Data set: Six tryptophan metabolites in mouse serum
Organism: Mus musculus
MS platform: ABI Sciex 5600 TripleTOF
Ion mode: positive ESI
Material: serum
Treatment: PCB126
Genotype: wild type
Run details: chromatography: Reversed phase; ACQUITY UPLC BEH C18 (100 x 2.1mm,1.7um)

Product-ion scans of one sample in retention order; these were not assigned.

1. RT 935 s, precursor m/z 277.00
[79.051, 610] / [95.088, 715] / [107.082, 598] / [133.098, 1000] / [149.101, 618] / [149.139, 662] / [217.860, 960] / [231.076, 659] / [241.193, 954] / [259.208, 814]

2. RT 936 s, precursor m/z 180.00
[79.055, 1000]

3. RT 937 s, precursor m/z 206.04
[123.078, 1000] / [124.085, 502] / [146.963, 546]

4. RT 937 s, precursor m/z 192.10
[64.923, 690] / [73.028, 549] / [105.071, 439] / [136.118, 1000]

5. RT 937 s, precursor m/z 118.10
[55.933, 158] / [58.065, 1000] / [59.074, 297] / [59.931, 158] / [61.928, 134] / [71.930, 205] / [72.930, 51] / [72.937, 181] / [76.933, 150] / [89.941, 57]

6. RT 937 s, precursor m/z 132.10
[61.927, 54] / [62.929, 1000] / [90.902, 200] / [103.955, 300]

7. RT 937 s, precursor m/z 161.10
[56.942, 327] / [57.936, 660] / [105.071, 444] / [121.070, 477] / [133.062, 1000] / [145.080, 522] / [146.088, 524]

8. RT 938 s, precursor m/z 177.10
[59.052, 150] / [59.930, 709] / [91.052, 93] / [94.892, 142] / [94.900, 285] / [101.061, 392] / [128.963, 55] / [135.922, 625] / [149.024, 1000]

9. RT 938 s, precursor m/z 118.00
[58.065, 1000] / [59.072, 172] / [59.929, 176] / [61.929, 105] / [71.925, 71] / [72.935, 267] / [76.932, 279]

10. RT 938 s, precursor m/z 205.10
[59.051, 120] / [123.083, 1000] / [149.029, 254]

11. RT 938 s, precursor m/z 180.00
[92.052, 990] / [93.971, 1000] / [108.081, 268] / [108.087, 805] / [136.081, 301]

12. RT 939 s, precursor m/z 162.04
[70.066, 142] / [72.045, 41] / [73.028, 1000] / [88.072, 45] / [98.959, 96] / [98.966, 120] / [99.972, 121] / [116.072, 779] / [146.091, 322]
